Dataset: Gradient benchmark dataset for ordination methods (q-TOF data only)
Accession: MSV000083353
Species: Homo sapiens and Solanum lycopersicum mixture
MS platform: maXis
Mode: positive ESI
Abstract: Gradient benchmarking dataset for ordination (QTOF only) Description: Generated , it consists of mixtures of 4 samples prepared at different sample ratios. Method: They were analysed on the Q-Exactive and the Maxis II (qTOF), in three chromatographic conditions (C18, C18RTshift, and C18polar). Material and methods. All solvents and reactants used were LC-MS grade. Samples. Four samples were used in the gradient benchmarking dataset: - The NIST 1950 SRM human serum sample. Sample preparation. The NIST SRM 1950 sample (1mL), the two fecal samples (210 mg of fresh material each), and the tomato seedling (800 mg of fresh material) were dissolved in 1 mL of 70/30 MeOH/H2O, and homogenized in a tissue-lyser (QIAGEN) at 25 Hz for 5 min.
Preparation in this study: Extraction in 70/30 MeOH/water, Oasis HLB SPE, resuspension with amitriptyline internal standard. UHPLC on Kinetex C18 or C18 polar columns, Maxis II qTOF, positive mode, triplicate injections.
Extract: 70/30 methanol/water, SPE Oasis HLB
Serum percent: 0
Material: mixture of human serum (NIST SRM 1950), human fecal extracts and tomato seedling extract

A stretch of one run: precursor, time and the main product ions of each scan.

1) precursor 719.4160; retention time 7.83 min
- BIG PEAKS (over 33%): 441.174 519.293 717.372
- MID-SIZE PEAKS (8 to 33%): 119.087 127.040 335.257 442.176 467.188 491.259 492.269 520.292
- SMALL PEAKS (up to 8%): 133.102 137.095 148.118 165.092 175.145 251.125 257.072 257.139 259.076 259.202 281.174 337.279 363.250 469.214 521.301 557.333 558.353

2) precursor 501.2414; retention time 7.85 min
- BIG PEAKS (over 33%): 218.995 257.013 337.205
- MID-SIZE PEAKS (8 to 33%): 164.961 182.976 190.963 200.986 220.991 319.197 338.208 473.198
- SMALL PEAKS (up to 8%): 105.069 136.927 154.941 172.956 210.963 220.000 237.006 239.000 259.029 275.025 337.264 355.223 427.182 433.198 456.192 474.205 483.220

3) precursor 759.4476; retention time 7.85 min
- BIG PEAKS (over 33%): 184.079 465.209 467.206 501.238 502.235 535.288 536.284
- MID-SIZE PEAKS (8 to 33%): 161.132 215.177 220.985 243.042 247.130 275.201 317.210 355.130 466.207 473.193 505.321 757.398

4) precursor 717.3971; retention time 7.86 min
- BIG PEAKS (over 33%): 249.110 491.261
- MID-SIZE PEAKS (8 to 33%): 251.129 307.227 441.169 467.186 469.208 492.269 519.293
- SMALL PEAKS (up to 8%): 119.089 131.087 133.104 137.096 163.112 227.129 241.196 243.081 257.132 259.210 281.175 285.167 305.137 308.240 333.249 361.226 442.180 468.200 469.276

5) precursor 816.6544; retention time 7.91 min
- BIG PEAKS (over 33%): 255.211 401.286
- MID-SIZE PEAKS (8 to 33%): 97.031 114.093 126.127 127.040 145.099 147.122 159.125 161.134 162.139 173.119 195.066 213.163 229.137 239.238 256.218 267.158 300.148 373.189 383.279 437.207 501.212 507.240 673.518 798.578 798.635 799.609

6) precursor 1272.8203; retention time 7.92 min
- BIG PEAKS (over 33%): 401.293 416.351
- MID-SIZE PEAKS (8 to 33%): 109.102 114.093 127.038 239.232 241.245 255.211 273.221 383.281 398.289 398.347 399.342 402.302 417.344 473.207 622.012 625.539 673.490 816.631 817.636 974.942 1140.741 1141.733 1233.980
- SMALL PEAKS (up to 8%): 163.061

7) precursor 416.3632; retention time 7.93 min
- BIG PEAKS (over 33%): 161.134 255.212 273.220 398.343
- MID-SIZE PEAKS (8 to 33%): 133.097 145.102 155.012 159.118 162.134 173.134 181.026 181.099 213.045 213.169 227.177 274.231 337.204 399.346

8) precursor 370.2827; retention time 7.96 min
- BIG PEAKS (over 33%): 121.066
- MID-SIZE PEAKS (8 to 33%): 95.086 122.067
- SMALL PEAKS (up to 8%): 93.068 107.087 121.007 121.099 123.046 131.978 135.113 136.079 138.096 143.999 145.108 160.980 173.131 204.968 206.122 213.083 243.950 246.924 247.943 272.111 313.944 331.317

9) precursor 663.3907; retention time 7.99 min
- BIG PEAKS (over 33%): 413.175 491.263 492.255 622.027
- MID-SIZE PEAKS (8 to 33%): 149.137 207.104 237.172 258.185 307.223 319.189 337.191 345.192 414.174 621.975

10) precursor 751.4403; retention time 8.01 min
- BIG PEAKS (over 33%): 473.200 519.292
- MID-SIZE PEAKS (8 to 33%): 97.028 177.054 188.115 255.112 335.261 473.137 474.198 501.220 589.367 672.151 749.433

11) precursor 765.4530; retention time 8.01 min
- BIG PEAKS (over 33%): 297.171 491.266 515.246 663.368
- MID-SIZE PEAKS (8 to 33%): 125.097 183.047 253.205 292.123 485.262 492.273 519.296 622.031 664.368 762.411 763.419

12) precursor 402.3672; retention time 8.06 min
- BIG PEAKS (over 33%): 283.265
- MID-SIZE PEAKS (8 to 33%): 115.965 133.975 284.263 402.371
- SMALL PEAKS (up to 8%): 116.971 117.959 118.973 134.980 148.967 150.963 151.987 176.987 186.969 229.925 247.930 270.916 283.204 309.933 313.946 319.976 331.959 333.939 339.227 351.963 353.960 373.962 397.966

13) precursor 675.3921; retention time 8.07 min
- BIG PEAKS (over 33%): 135.115 159.116 181.120 184.074 307.227 425.173 426.188 469.265 491.260 492.277 515.335 599.125
- MID-SIZE PEAKS (8 to 33%): 153.111 233.186 267.956 283.152 323.193 331.168 380.902 561.219 593.234 594.260 659.386

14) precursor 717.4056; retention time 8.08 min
- BIG PEAKS (over 33%): 491.259 492.266
- MID-SIZE PEAKS (8 to 33%): 127.040 135.119 147.078 185.047 219.000 279.210 307.231 421.188 467.191 485.269 645.356

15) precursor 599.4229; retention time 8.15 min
- BIG PEAKS (over 33%): 165.093 221.156
- MID-SIZE PEAKS (8 to 33%): 119.087 147.081 157.103 163.115 183.118 185.133 203.146 222.159 247.169 287.202 427.285
- SMALL PEAKS (up to 8%): 145.102 151.075 171.119 173.098 175.114 175.152 189.129 197.133 204.149 248.173 286.192 299.202 327.234 391.264 419.299

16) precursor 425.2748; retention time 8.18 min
- BIG PEAKS (over 33%): 113.000 169.027 313.278
- MID-SIZE PEAKS (8 to 33%): 314.280
- SMALL PEAKS (up to 8%): 95.079 170.032 187.039 239.238 281.117 313.203 314.251 331.211

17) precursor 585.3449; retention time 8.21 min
- BIG PEAKS (over 33%): 267.269 341.304 342.305
- MID-SIZE PEAKS (8 to 33%): 95.086 109.103 268.277 285.279 558.020
- SMALL PEAKS (up to 8%): 81.070 83.086 97.102 123.119 127.041 137.133 165.162 191.005 249.261 341.232 343.317 359.317 559.020

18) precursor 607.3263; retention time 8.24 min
- BIG PEAKS (over 33%): 381.299
- MID-SIZE PEAKS (8 to 33%): 249.006 382.302
- SMALL PEAKS (up to 8%): 230.986 341.056 341.302 383.305 423.303 473.298

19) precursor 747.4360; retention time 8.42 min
- BIG PEAKS (over 33%): 184.075 335.258 469.209 519.290 745.426
- MID-SIZE PEAKS (8 to 33%): 91.039 97.068 173.950 201.079 350.189 557.259 582.423 583.427

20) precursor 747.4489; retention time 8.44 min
- BIG PEAKS (over 33%): 469.203 519.294
- MID-SIZE PEAKS (8 to 33%): 137.085 161.130 184.072 187.153 203.055 211.135 251.125 261.219 268.166 293.053 309.101 335.257 336.164 337.260 367.130 470.216 497.306 520.305 521.276 691.412 745.427
- SMALL PEAKS (up to 8%): 122.037 252.128 285.099 582.436 585.363

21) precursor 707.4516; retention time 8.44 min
- BIG PEAKS (over 33%): 193.124 211.135 335.258 545.383
- MID-SIZE PEAKS (8 to 33%): 121.102 147.118 212.138 227.132 261.225 267.161 285.173 336.258 429.213 527.386 546.383
- SMALL PEAKS (up to 8%): 95.050 95.087 107.089 111.084 121.069 123.119 131.088 149.095 157.104 317.242 337.266 689.443 690.425

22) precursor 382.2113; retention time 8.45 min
- BIG PEAKS (over 33%): 267.090 285.101
- MID-SIZE PEAKS (8 to 33%): 286.102 303.109 335.191
- SMALL PEAKS (up to 8%): 129.053 135.087 139.011 147.114 171.023 172.997 185.048 187.023 189.045 213.080 231.079 237.083 249.082 254.915 283.799 287.089 289.114 293.046 317.177 318.181 336.199

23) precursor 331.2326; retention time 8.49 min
- BIG PEAKS (over 33%): 119.086
- MID-SIZE PEAKS (8 to 33%): 91.054 117.068 120.088 212.236 286.862
- SMALL PEAKS (up to 8%): 104.063 116.076 171.014 218.871

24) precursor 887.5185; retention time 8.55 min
- BIG PEAKS (over 33%): 313.267 631.254 659.370 747.423
- MID-SIZE PEAKS (8 to 33%): 105.073 205.044 285.090 336.029 459.204 507.397 632.267 660.347

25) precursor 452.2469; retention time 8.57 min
- BIG PEAKS (over 33%): 267.091 285.100
- MID-SIZE PEAKS (8 to 33%): 95.089 107.089 113.001 286.108 303.108 339.289
- SMALL PEAKS (up to 8%): 85.034 156.037 193.121 211.135 243.092 249.087 268.088 285.053 308.116 331.215 335.183

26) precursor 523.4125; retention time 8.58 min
- BIG PEAKS (over 33%): 184.074
- MID-SIZE PEAKS (8 to 33%): 193.126 267.158
- SMALL PEAKS (up to 8%): 86.092 104.106 105.070 105.113 182.969 185.076 194.125 258.122 381.199

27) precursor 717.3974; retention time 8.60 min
- BIG PEAKS (over 33%): 439.165 519.291 521.298
- MID-SIZE PEAKS (8 to 33%): 135.086 147.081 173.010 303.086 476.014 496.107 520.288

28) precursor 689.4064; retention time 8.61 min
- BIG PEAKS (over 33%): 439.194 491.262
- MID-SIZE PEAKS (8 to 33%): 118.068 131.078 135.078 147.120 171.106 173.136 184.073 204.008 211.135 221.117 269.176 273.143 277.132 290.158 307.235 492.274 527.348 582.013 588.998 602.039 607.261 622.043 650.001 686.442

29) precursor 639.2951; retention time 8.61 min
- BIG PEAKS (over 33%): 331.227 491.212 579.261 602.015 621.272 622.277 624.259 625.257
- MID-SIZE PEAKS (8 to 33%): 332.225 339.224 357.237 464.216 523.238 535.223 540.003 551.260 561.241 562.256 563.222 580.279 595.262 596.267 609.258 610.277 611.293 612.285 623.276 626.258

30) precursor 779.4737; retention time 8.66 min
- BIG PEAKS (over 33%): 491.251 501.210 519.293 663.378
- MID-SIZE PEAKS (8 to 33%): 95.090 242.957 267.157 283.129 307.233 313.108 335.249 473.229 495.241 622.041

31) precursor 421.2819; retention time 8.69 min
- BIG PEAKS (over 33%): 98.985 155.011 183.044
- MID-SIZE PEAKS (8 to 33%): 156.016
- SMALL PEAKS (up to 8%): 85.104 119.085 184.042 201.040 295.197 303.069 337.205 339.230 363.240

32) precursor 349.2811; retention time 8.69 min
- BIG PEAKS (over 33%): 179.144
- MID-SIZE PEAKS (8 to 33%): 180.146
- SMALL PEAKS (up to 8%): 109.066 123.081

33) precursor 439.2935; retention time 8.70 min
- BIG PEAKS (over 33%): 155.012 183.042 313.275
- MID-SIZE PEAKS (8 to 33%): 98.985 127.017 314.279
- SMALL PEAKS (up to 8%): 95.088 123.117 156.012 201.052

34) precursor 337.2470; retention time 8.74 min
- BIG PEAKS (over 33%): 223.138 291.195
- MID-SIZE PEAKS (8 to 33%): 107.089 119.087 133.067 135.086 145.107 261.152 292.198 319.227 331.212
- SMALL PEAKS (up to 8%): 91.057 93.054 121.102 135.042 137.059 147.085 150.146 162.107 224.126 251.166 264.931

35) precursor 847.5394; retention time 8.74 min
- BIG PEAKS (over 33%): 254.969 256.987 274.988 313.267 327.996 333.159 351.218 391.193 407.182 431.194 493.210 495.209 519.301 520.293 548.394 569.288 622.035 668.481 843.494 844.494 845.507

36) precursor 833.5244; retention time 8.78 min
- BIG PEAKS (over 33%): 193.124 275.207 292.206 365.230 485.167 491.259 492.263 831.460
- MID-SIZE PEAKS (8 to 33%): 135.119 273.180 291.190 308.119 347.201 397.179 461.255 514.521 583.303 584.283 779.456

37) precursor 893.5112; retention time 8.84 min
- BIG PEAKS (over 33%): 177.090 615.268 622.033 681.346 731.451

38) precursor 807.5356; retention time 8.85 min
- BIG PEAKS (over 33%): 275.201 335.258 349.236
- MID-SIZE PEAKS (8 to 33%): 97.104 109.068 163.112 165.123 171.112 183.119 184.074 185.130 229.144 239.185 247.208 257.195 261.227 265.212 336.264 337.270 367.243 368.259 609.440 627.466 628.472
- SMALL PEAKS (up to 8%): 107.087 147.121 269.172 293.210

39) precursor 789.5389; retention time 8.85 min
- BIG PEAKS (over 33%): 184.073 335.259
- MID-SIZE PEAKS (8 to 33%): 135.118 187.144 219.179 229.149 243.139 275.202 277.218 349.238 609.452 610.450
- SMALL PEAKS (up to 8%): 83.053 159.113 163.110 177.131 186.082 197.094 201.129 211.126 257.193 261.220 273.078 336.263 367.301 529.400 786.603

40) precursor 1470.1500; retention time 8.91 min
- BIG PEAKS (over 33%): 280.131
- MID-SIZE PEAKS (8 to 33%): 120.082 254.115 263.109 267.150 272.126 278.117 284.200 295.143 341.143 349.155 357.192 360.229 365.140 397.280 427.198 455.189 470.273 473.207 512.206 544.341 590.259 704.307 813.325 938.400 939.404 1150.565 1357.681

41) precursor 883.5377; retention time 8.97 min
- BIG PEAKS (over 33%): 281.175 335.260 541.388 542.388
- MID-SIZE PEAKS (8 to 33%): 171.115 207.138 261.219 282.172 283.185 336.266
- SMALL PEAKS (up to 8%): 93.074 135.114 137.097 147.119 159.109 161.133 175.030 208.142 293.166 311.060 317.086 333.254 369.164 547.133 615.382 622.040

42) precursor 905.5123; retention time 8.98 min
- BIG PEAKS (over 33%): 627.261 681.351 682.341 848.515
- MID-SIZE PEAKS (8 to 33%): 107.084 201.163 313.261 622.044 627.208 628.286 683.357 800.928 847.506

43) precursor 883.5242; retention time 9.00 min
- BIG PEAKS (over 33%): 281.176 335.258 541.388 542.389
- MID-SIZE PEAKS (8 to 33%): 147.117 171.118 207.140 261.220 282.181 336.262
- SMALL PEAKS (up to 8%): 93.069 111.084 121.101 135.118 145.100 148.123 161.099 161.135 172.124 189.129 225.149 279.159 283.185 543.394

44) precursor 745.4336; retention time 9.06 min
- BIG PEAKS (over 33%): 249.107 335.256 519.288 520.296
- MID-SIZE PEAKS (8 to 33%): 219.174 250.117 367.189 376.404 414.756 467.188 565.342

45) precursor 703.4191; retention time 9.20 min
- BIG PEAKS (over 33%): 453.210 491.267
- MID-SIZE PEAKS (8 to 33%): 235.133 307.232 454.212 492.263 541.340
- SMALL PEAKS (up to 8%): 97.030 127.041 135.119 159.121 171.116 177.131 184.072 233.187 243.081 271.133 308.233 313.270 454.165 455.196 469.286 493.265 519.304 580.257 582.248 623.026 701.465

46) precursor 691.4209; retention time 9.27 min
- BIG PEAKS (over 33%): 147.121 207.139 281.176 413.178 513.357 519.299
- MID-SIZE PEAKS (8 to 33%): 117.075 145.053 147.081 161.129 179.151 184.076 195.105 233.192 261.224 281.145 301.146 307.224 335.255 337.249 414.185 514.363 519.255 520.298 540.013 602.034 641.969 689.390

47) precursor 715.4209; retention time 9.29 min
- BIG PEAKS (over 33%): 267.086 307.220 465.194 465.221 491.264 492.259 622.020 713.284
- MID-SIZE PEAKS (8 to 33%): 97.038 243.091 251.022 354.192 359.187 466.208

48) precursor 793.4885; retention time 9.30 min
- BIG PEAKS (over 33%): 111.042 173.115 184.080 229.144 233.194 299.151 313.273 373.186 447.159 467.374 515.251 519.292
- MID-SIZE PEAKS (8 to 33%): 155.108 229.103 239.238 297.164 314.279 335.252 381.164 403.702 468.356 469.374 520.294 553.247 611.424 612.405 691.412 711.927

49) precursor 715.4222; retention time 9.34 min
- BIG PEAKS (over 33%): 465.210 491.260 492.264
- MID-SIZE PEAKS (8 to 33%): 307.226 466.215 469.280
- SMALL PEAKS (up to 8%): 109.030 109.099 121.103 123.078 135.117 147.117 149.136 173.135 203.055 207.141 247.131 263.105 281.176 299.124 308.229 335.240 381.991 441.203 470.281 493.267 553.352 623.268

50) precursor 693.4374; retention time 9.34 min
- BIG PEAKS (over 33%): 281.174 307.228 513.357
- MID-SIZE PEAKS (8 to 33%): 121.101 147.119 161.134 171.118 207.140 308.230 514.359 691.403
- SMALL PEAKS (up to 8%): 95.085 105.071 107.086 119.086 131.087 133.103 135.118 145.102 148.122 189.128 208.142 215.180 233.192 282.180 309.236 413.180 515.374

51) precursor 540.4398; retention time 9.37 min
- BIG PEAKS (over 33%): 283.262 340.322
- MID-SIZE PEAKS (8 to 33%): 102.094 123.114 256.268 284.268 311.292 341.323
- SMALL PEAKS (up to 8%): 110.103 111.118 117.056 183.117 281.099 283.224 300.286 308.814 312.298 313.262 340.277 349.102 366.345 367.341
